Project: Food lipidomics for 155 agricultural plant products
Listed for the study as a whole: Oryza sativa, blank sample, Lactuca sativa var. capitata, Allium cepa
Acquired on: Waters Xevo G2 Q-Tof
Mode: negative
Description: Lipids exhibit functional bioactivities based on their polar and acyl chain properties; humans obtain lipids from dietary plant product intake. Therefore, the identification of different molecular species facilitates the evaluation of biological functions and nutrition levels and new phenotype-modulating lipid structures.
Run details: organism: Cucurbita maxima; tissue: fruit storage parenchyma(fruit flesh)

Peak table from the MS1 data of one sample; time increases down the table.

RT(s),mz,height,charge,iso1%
313,942.664,4.5e2,-,-
313,928.692,3.3e2,-,-
313,845.661,3.1e2,-,-
314,990.717,4.8e2,-,-
314,144.883,3.1e2,-,-
314,902.698,2.6e2,-,-
314,832.601,5.4e2,-,-
314,797.559,5.0e2,-,-
314,697.473,3.2e2,-,-
314,160.842,2.7e2,-,-
314,946.657,5.3e2,-,-
314,928.679,4.5e2,-,-
314,926.704,4.2e2,-,-
314,969.704,3.6e2,-,-
314,932.668,3.4e2,1,78
315,972.650,5.1e2,-,-
315,938.554,4.9e2,-,-
315,965.721,2.5e2,-,-
315,320.713,3.6e2,-,-
315,882.664,2.6e2,-,-
316,930.697,4.2e2,-,-
317,962.679,4.9e2,-,-
318,144.879,6.6e2,-,-
318,831.594,4.8e2,-,-
318,672.476,3.4e2,-,-
318,931.724,5.2e2,-,-
318,869.642,3.7e2,-,-
318,142.885,3.2e2,-,-
318,826.581,3.6e2,-,-
318,950.729,2.6e2,-,-
318,805.591,2.3e2,-,-
318,695.476,7.0e2,-,-
318,957.733,5.9e2,-,-
318,784.596,4.1e2,-,-
318,972.683,3.0e2,-,-
318,980.709,2.6e2,-,-
318,137.008,2.3e2,-,-
319,982.685,6.5e2,-,-
319,958.750,3.2e2,-,-
319,673.462,2.4e2,-,-
319,976.751,2.3e2,1,77
319,694.445,2.7e2,-,-
319,949.757,2.4e2,-,-
319,948.705,3.8e2,-,-
319,139.012,2.7e2,-,-
319,182.840,2.3e2,-,-
319,199.806,5.5e2,-,-
320,917.679,2.7e2,-,-
320,859.631,2.7e2,-,-
320,162.838,4.1e2,-,-
320,990.731,3.8e2,-,-
320,774.580,3.8e2,-,-
320,322.721,2.2e2,-,-
320,691.438,7.7e2,-,-
320,975.742,3.1e2,-,-
320,673.477,5.0e2,-,-
320,937.535,4.2e2,-,-
320,827.633,3.4e2,-,-
320,955.695,3.3e2,-,-
320,831.605,3.2e2,-,-
321,972.720,7.3e2,-,-
321,989.712,4.9e2,-,-
321,781.619,4.7e2,-,-
321,829.590,2.8e2,-,-
321,929.702,4.5e2,-,-
322,219.846,5.3e2,-,-
322,854.599,4.1e2,-,-
322,144.879,3.6e2,-,-
322,485.277,2.7e2,-,-
322,182.836,2.6e2,-,-
322,987.701,2.4e2,-,-
322,828.638,2.4e2,-,-
322,961.679,4.3e2,-,-
322,945.692,4.1e2,-,-
322,991.732,4.0e2,-,-
322,123.054,2.5e2,-,-
322,782.611,4.5e2,-,-
322,956.727,3.6e2,-,-
322,965.715,3.1e2,-,-
322,320.716,2.6e2,-,-
322,858.611,2.4e2,-,-
323,963.698,5.6e2,-,-
323,693.452,6.2e2,1,67
323,976.754,2.8e2,-,-
323,802.557,2.8e2,-,-
323,322.717,2.6e2,-,-
323,965.701,5.5e2,-,-
323,697.486,5.0e2,-,-
323,988.719,3.1e2,-,-
323,930.708,2.8e2,-,-
323,255.822,2.5e2,-,-
323,670.449,7.0e2,-,-
323,843.598,4.0e2,-,-
323,950.731,2.5e2,-,-
324,672.469,5.4e2,-,-
324,879.634,3.4e2,-,-
324,991.742,3.0e2,-,-
324,805.576,2.9e2,-,-
324,699.486,2.3e2,-,-
324,137.010,2.7e2,-,-
324,969.725,3.8e2,-,-
324,968.719,2.2e2,-,-
325,971.716,6.0e2,-,-
325,962.681,5.8e2,-,-
325,854.626,4.4e2,-,-
325,937.679,3.0e2,-,-
325,887.654,7.0e2,-,-
325,948.710,4.0e2,-,-
325,221.841,3.6e2,-,-
325,977.739,2.4e2,-,-
325,943.683,2.3e2,-,-
325,136.052,2.2e2,-,-
325,862.631,6.6e2,-,-
325,749.599,2.7e2,-,-
325,824.655,5.9e2,-,-
325,696.475,2.8e2,-,-
325,255.819,2.7e2,-,-
326,695.457,5.8e2,-,-
326,992.738,4.1e2,-,-
326,673.484,3.8e2,-,-
326,696.451,3.1e2,-,-
326,888.661,2.9e2,-,-
326,856.620,2.6e2,-,-
326,682.594,7.2e2,-,-
326,947.728,6.0e2,-,-
326,955.724,5.3e2,-,-
326,804.573,4.2e2,-,-
326,831.607,7.2e2,1,78
326,953.690,4.6e2,-,-
326,828.580,3.2e2,-,-
326,106.041,3.0e2,-,-
326,320.715,3.0e2,-,-
326,843.603,2.5e2,-,-
327,986.683,7.0e2,-,-
327,976.737,5.9e2,-,-
327,964.705,3.8e2,-,-
327,142.881,3.6e2,-,-
327,824.586,7.6e2,-,-
327,868.642,3.0e2,-,-
327,966.728,2.9e2,-,-
327,1001.730,2.6e2,-,-
327,694.452,2.3e2,-,-
327,945.687,4.7e2,-,-
327,857.635,4.3e2,-,-
327,485.277,3.3e2,-,-
327,822.595,2.8e2,-,-
328,830.603,5.4e2,-,-
328,162.838,5.0e2,-,-
328,935.680,3.7e2,-,-
328,324.709,2.2e2,-,-
328,955.712,6.2e2,-,-
328,672.475,6.0e2,-,-
328,987.677,5.9e2,-,-
328,842.588,4.5e2,-,-
328,833.617,2.9e2,-,-
328,963.714,5.7e2,-,-
328,322.712,4.0e2,-,-
328,948.721,2.9e2,-,-
328,737.596,4.9e2,-,-
328,971.706,4.9e2,-,-
328,963.687,3.9e2,-,-
329,776.603,4.3e2,-,-
329,100.932,3.8e2,-,-
329,882.647,3.2e2,-,-
329,921.700,2.2e2,-,-
329,144.883,5.8e2,-,-
329,775.606,5.0e2,-,-
329,905.660,2.3e2,-,-
329,944.707,2.3e2,-,-
329,869.616,6.2e2,-,-
329,764.623,5.0e2,-,-
329,127.052,3.5e2,-,-
329,868.624,2.9e2,-,-
329,946.706,5.7e2,1,66
329,961.697,4.5e2,-,-
329,160.840,3.7e2,-,-
329,113.001,2.9e2,-,-
330,857.678,4.9e2,-,-
330,773.576,3.4e2,-,-
330,255.824,3.3e2,-,-
330,187.937,3.0e2,-,-
330,896.631,2.2e2,-,-
330,844.613,4.3e2,-,-
330,804.579,3.0e2,-,-
330,219.848,2.7e2,-,-
330,870.608,4.5e2,-,-
330,988.722,2.7e2,-,-
330,221.841,2.5e2,-,-
330,854.562,4.7e2,-,-
330,942.681,3.6e2,-,-
330,941.716,3.6e2,-,-
330,858.654,2.6e2,-,-
331,904.699,5.8e2,-,-
331,971.710,5.8e2,-,-
331,964.720,4.7e2,-,-
331,939.701,3.5e2,-,-
331,869.602,5.4e2,-,-
331,971.724,5.3e2,-,-
331,986.663,4.7e2,-,-
331,830.586,4.3e2,-,-
